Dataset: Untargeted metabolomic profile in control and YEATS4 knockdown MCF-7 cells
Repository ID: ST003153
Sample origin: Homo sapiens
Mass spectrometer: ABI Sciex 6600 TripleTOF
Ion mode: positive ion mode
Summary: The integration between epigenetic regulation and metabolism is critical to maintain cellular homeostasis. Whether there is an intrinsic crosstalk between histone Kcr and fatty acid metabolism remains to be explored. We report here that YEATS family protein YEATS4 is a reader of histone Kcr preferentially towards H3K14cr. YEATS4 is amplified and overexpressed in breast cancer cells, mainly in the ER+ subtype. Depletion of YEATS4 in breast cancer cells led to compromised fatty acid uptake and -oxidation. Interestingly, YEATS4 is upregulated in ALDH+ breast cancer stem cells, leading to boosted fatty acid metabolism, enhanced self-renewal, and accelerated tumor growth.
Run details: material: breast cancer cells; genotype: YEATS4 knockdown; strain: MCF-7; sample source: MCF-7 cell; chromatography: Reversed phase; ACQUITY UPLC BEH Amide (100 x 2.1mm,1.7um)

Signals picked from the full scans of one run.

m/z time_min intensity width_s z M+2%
733.878 7.47 6.5e3 3 2 -
389.119 7.47 3.4e3 12 1 -
594.141 7.48 1.4e4 4 1 13
634.135 7.48 8.3e3 4 1 13
235.643 7.48 6.6e3 6 - -
310.213 7.48 2.0e3 33 - -
847.938 7.48 1.9e3 3 - -
920.387 7.48 1.8e3 4 1 -
867.964 7.48 1.7e3 3 2 -
705.365 7.48 1.6e3 3 2 -
170.097 7.49 7.7e3 4 - -
127.042 7.49 3.4e3 6 - -
500.248 7.49 2.6e3 6 2 -
470.278 7.49 2.6e3 7 - -
492.260 7.49 2.3e3 4 - -
658.330 7.49 1.9e3 3 2 -
243.034 7.51 4.6e3 4 - -
225.024 7.51 3.3e3 5 - -
450.033 7.51 2.4e3 5 - -
307.095 7.51 2.0e3 14 - -
332.087 7.51 1.9e3 6 - -
261.046 7.52 1.1e4 7 - -
340.042 7.52 4.9e3 7 - -
783.926 7.52 2.0e3 3 2 -
278.074 7.52 1.7e3 11 - -
226.654 7.53 3.1e3 3 - -
136.935 7.53 2.9e3 11 - -
339.120 7.53 2.7e3 4 - -
329.019 7.53 1.6e3 43 - -
286.098 7.54 4.8e3 5 - -
462.214 7.54 2.1e3 5 - -
619.016 7.55 7.6e3 4 1 -
126.006 7.55 3.5e3 3 - -
1008.118 7.55 2.4e3 3 - -
304.109 7.55 2.4e3 4 - -
467.753 7.55 2.3e3 4 - -
1090.540 7.55 2.2e3 3 - -
828.078 7.55 2.1e3 2 - -
430.055 7.55 1.8e3 6 - -
303.057 7.55 1.8e3 13 - -
809.046 7.56 1.3e4 2 - -
722.088 7.56 1.2e4 3 1 13
826.073 7.56 6.1e3 2 - -
1183.114 7.56 5.2e3 3 - -
292.995 7.56 4.6e3 2 - -
1002.116 7.56 3.9e3 2 - -
274.983 7.56 3.4e3 3 - -
424.057 7.56 3.3e3 4 - -
716.995 7.56 3.1e3 4 - -
371.330 7.56 2.5e3 73 - -
1180.168 7.56 2.0e3 2 - -
1007.075 7.56 1.7e3 2 - -
342.027 7.57 3.7e3 6 - -
802.092 7.57 3.4e3 5 - -
625.026 7.57 2.7e3 4 - -
87.102 7.57 2.3e3 19 - -
787.120 7.57 1.8e3 5 - -
264.058 7.58 9.8e3 18 - -
947.215 7.58 3.9e3 4 1 -
217.115 7.58 3.6e3 84 - -
208.177 7.58 3.4e3 53 - -
353.137 7.58 2.8e3 6 - -
1151.250 7.58 2.7e3 3 3 -
518.779 7.58 2.7e3 5 - -
518.277 7.58 2.4e3 6 - -
104.110 7.59 1.1e4 18 - -
180.094 7.59 3.6e3 3 - -
969.196 7.59 2.0e3 4 1 -
228.087 7.59 2.0e3 4 - -
234.916 7.59 1.6e3 4 - -
429.057 7.60 7.4e3 28 - -
80.975 7.60 5.0e3 10 - -
276.082 7.61 1.5e4 3 - -
222.037 7.61 6.4e3 13 - -
710.220 7.61 5.8e3 3 - -
360.047 7.61 5.0e3 2 - -
339.124 7.61 4.4e3 8 - -
543.115 7.61 3.7e3 3 - -
71.075 7.61 3.2e3 16 - -
505.164 7.61 2.7e3 3 - -
259.075 7.61 2.2e3 3 - -
327.020 7.61 2.0e3 37 - -
641.089 7.61 1.9e3 3 - -
212.064 7.61 1.6e3 5 - -
167.072 7.61 1.6e3 8 - -
470.165 7.61 1.6e3 6 - -
397.182 7.61 1.6e3 3 - -
194.054 7.61 1.6e3 3 - -
207.066 7.62 4.2e3 13 - -
364.719 7.62 2.6e3 8 - -
417.989 7.62 2.4e3 14 - -
795.221 7.62 1.9e3 10 1 -
1031.840 7.62 1.7e3 4 3 -
244.051 7.62 1.7e3 3 - -
371.329 7.63 3.1e3 28 - -
963.437 7.63 2.6e3 3 - -
463.121 7.63 1.6e3 4 - -
364.083 7.63 7.0e3 5 - -
758.254 7.63 1.9e3 10 - -
816.188 7.63 1.8e3 11 - -
462.165 7.63 1.8e3 6 - -
395.091 7.63 1.8e3 9 - -
633.118 7.63 1.7e3 11 - -
395.086 7.64 3.3e3 6 - -
310.101 7.64 2.6e3 12 - -
102.094 7.64 2.3e3 8 - -
611.127 7.65 6.5e3 14 - -
320.009 7.65 5.0e3 14 - -
601.357 7.65 3.5e3 10 - -
518.152 7.65 2.5e3 16 - -
469.171 7.65 2.1e3 6 - -
228.090 7.65 2.0e3 9 - -
120.105 7.65 2.0e3 17 - -
550.228 7.67 1.3e4 7 1 -
146.986 7.67 6.4e3 14 - -
645.353 7.67 5.2e3 2 - -
911.989 7.67 4.6e3 2 1 -
586.153 7.67 3.8e3 3 - -
767.230 7.67 2.5e3 5 - -
284.044 7.67 2.4e3 6 - -
158.956 7.67 2.2e3 11 - -
430.063 7.67 2.1e3 11 - -
789.220 7.67 2.1e3 3 - -
184.923 7.67 2.0e3 7 - -
245.069 7.67 2.0e3 8 - -
126.007 7.67 1.9e3 19 - -
588.100 7.67 1.7e3 9 - -
389.138 7.68 1.1e4 13 - -
532.160 7.68 4.1e3 9 - -
184.927 7.68 2.2e3 13 - -
1048.060 7.68 2.0e3 4 - -
722.902 7.68 1.6e3 2 - -
916.162 7.68 1.6e3 2 - -
386.726 7.68 1.6e3 4 - -
183.522 7.69 1.5e4 7 - -
282.051 7.69 9.7e3 14 - -
1014.304 7.69 2.6e3 3 - -
1098.586 7.69 2.4e3 3 - -
306.085 7.69 2.3e3 11 - -
537.184 7.69 1.7e3 11 - -
847.213 7.69 1.7e3 14 - -
237.203 7.69 1.7e3 8 - -
402.017 7.69 1.7e3 5 - -
1099.526 7.69 1.7e3 4 - -
610.209 7.69 1.7e3 35 - -
784.855 7.69 1.6e3 2 - -
811.641 7.70 1.2e4 2 - -
607.192 7.70 8.5e3 4 - -
811.436 7.70 4.1e3 4 - -
366.032 7.70 4.1e3 16 - -
812.241 7.70 3.3e3 4 - -
812.042 7.70 1.7e3 4 - -
261.047 7.71 7.5e3 6 - -
446.103 7.71 7.5e3 4 - -
629.175 7.71 5.9e3 5 - -
234.094 7.71 4.1e3 8 - -
342.034 7.71 3.6e3 8 - -
462.075 7.71 2.8e3 4 - -
1063.503 7.71 2.5e3 2 - -
390.138 7.71 2.4e3 10 - -
555.178 7.71 2.2e3 10 - -
877.448 7.71 1.8e3 4 - -
676.371 7.71 1.7e3 4 2 -
203.053 7.71 1.6e3 8 - -
184.519 7.71 1.6e3 7 - -
680.364 7.71 1.6e3 2 - -
551.235 7.72 1.7e3 7 - -
1075.551 7.73 5.4e3 2 - -
708.281 7.73 3.8e3 7 - -
487.117 7.73 3.3e3 13 - -
601.365 7.73 3.1e3 6 1 -
730.268 7.73 2.8e3 4 - -
430.059 7.73 1.9e3 11 - -
183.523 7.74 1.0e4 19 - -
744.120 7.74 5.1e3 4 - -
342.029 7.74 2.9e3 7 - -
702.384 7.74 2.1e3 2 - -
746.134 7.74 1.9e3 3 - -
503.080 7.74 1.8e3 4 - -
406.163 7.75 6.7e3 2 - -
1015.724 7.75 2.9e3 5 - -
266.074 7.75 2.7e3 15 - -
840.944 7.75 1.9e3 3 - -
841.458 7.75 1.9e3 4 - -
654.211 7.76 1.0e4 4 - -
327.607 7.76 1.0e4 3 2 -
645.161 7.76 6.0e3 3 1 -
309.107 7.76 4.8e3 7 - -
450.036 7.76 4.0e3 14 - -
1015.582 7.76 3.8e3 4 - -
715.891 7.76 2.8e3 4 2 -
370.163 7.76 2.4e3 7 - -
1184.514 7.76 2.2e3 4 - -
284.047 7.76 2.1e3 6 - -
603.118 7.76 2.1e3 4 2 -
422.056 7.77 3.5e3 14 - -
451.162 7.77 3.2e3 13 - -
973.256 7.77 2.4e3 5 - -
627.169 7.77 2.3e3 3 - -
335.077 7.77 2.0e3 7 - -
